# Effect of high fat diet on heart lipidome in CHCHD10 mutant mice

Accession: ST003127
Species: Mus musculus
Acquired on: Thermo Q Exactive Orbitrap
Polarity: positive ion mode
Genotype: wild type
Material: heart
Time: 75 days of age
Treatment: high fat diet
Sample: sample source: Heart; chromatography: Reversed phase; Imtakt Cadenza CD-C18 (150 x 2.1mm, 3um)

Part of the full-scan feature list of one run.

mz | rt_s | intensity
506.3605 | 404 | 5.8e6
358.3676 | 404 | 3.3e6
810.5999 | 404 | 5.4e5
782.5641 | 404 | 5.1e5
834.6004 | 404 | 3.2e5
788.6145 | 404 | 2.8e5
425.2659 | 405 | 1.2e6
441.2399 | 405 | 8.3e5
504.3418 | 405 | 4.8e5
403.2840 | 405 | 4.5e5
420.3105 | 405 | 3.6e5
528.3417 | 405 | 3.4e5
509.3032 | 405 | 3.0e5
452.3732 | 406 | 2.4e6
623.3488 | 406 | 1.2e6
532.3372 | 406 | 9.4e5
506.3248 | 406 | 5.8e5
645.3308 | 406 | 3.1e5
624.4683 | 406 | 3.1e5
324.2896 | 408 | 9.3e5
614.4830 | 408 | 4.9e5
380.3369 | 408 | 3.9e5
363.3102 | 408 | 3.5e5
738.5360 | 409 | 5.1e5
574.3868 | 409 | 2.9e5
581.3596 | 410 | 2.6e5
536.3712 | 413 | 7.5e5
570.4563 | 413 | 5.5e5
508.3764 | 414 | 4.5e6
460.2797 | 414 | 4.0e6
482.2619 | 414 | 1.4e6
650.4392 | 414 | 6.2e5
875.5883 | 414 | 5.8e5
476.2543 | 414 | 4.8e5
897.5702 | 414 | 3.7e5
530.3589 | 414 | 3.2e5
498.2359 | 414 | 2.8e5
513.3189 | 415 | 9.1e5
495.3083 | 415 | 7.8e5
535.3005 | 415 | 7.0e5
694.5102 | 415 | 5.9e5
477.2974 | 415 | 3.3e5
557.2826 | 415 | 2.4e5
567.2398 | 415 | 2.4e5
400.3785 | 416 | 5.7e5
370.3680 | 417 | 4.3e5
336.3106 | 417 | 2.5e5
314.3416 | 420 | 3.1e5
526.4310 | 421 | 7.1e5
535.3181 | 421 | 3.7e5
468.3084 | 422 | 8.2e5
650.4836 | 422 | 5.7e5
486.2955 | 423 | 2.3e6
508.2777 | 423 | 9.0e5
280.2635 | 426 | 2.7e5
393.2974 | 427 | 2.6e5
546.3531 | 430 | 2.4e6
482.4048 | 430 | 6.2e5
562.3269 | 430 | 4.4e5
606.4574 | 430 | 3.4e5
638.4029 | 431 | 3.1e5
631.3306 | 431 | 2.6e5
810.6007 | 432 | 1.8e6
834.6006 | 432 | 1.2e6
760.5840 | 432 | 1.1e6
806.5694 | 432 | 1.0e6
782.5686 | 432 | 9.1e5
511.3182 | 432 | 8.8e5
786.6002 | 432 | 8.4e5
788.6154 | 432 | 8.2e5
758.5695 | 432 | 6.1e5
489.3360 | 432 | 4.8e5
836.6142 | 432 | 4.5e5
784.5836 | 432 | 4.0e5
751.5363 | 432 | 2.8e5
359.2726 | 433 | 3.2e5
550.3873 | 434 | 1.5e6
270.3155 | 434 | 8.1e5
494.3611 | 437 | 3.2e5
480.4051 | 438 | 2.1e6
472.3997 | 438 | 1.2e6
916.6575 | 438 | 6.2e5
326.3782 | 438 | 5.1e5
438.3785 | 438 | 4.6e5
377.2664 | 438 | 3.6e5
562.4321 | 438 | 2.8e5
498.4149 | 443 | 4.8e5
872.6295 | 444 | 1.7e6
632.3340 | 444 | 5.8e5
781.0586 | 444 | 3.9e5
407.2553 | 444 | 2.8e5
554.1760 | 445 | 1.1e6
371.1008 | 445 | 8.5e5
565.3289 | 445 | 8.1e5
608.3923 | 445 | 5.8e5
355.0693 | 445 | 4.9e5
552.8314 | 445 | 4.4e5
548.3585 | 447 | 4.5e6
614.3403 | 447 | 2.3e6
622.4080 | 447 | 9.4e5
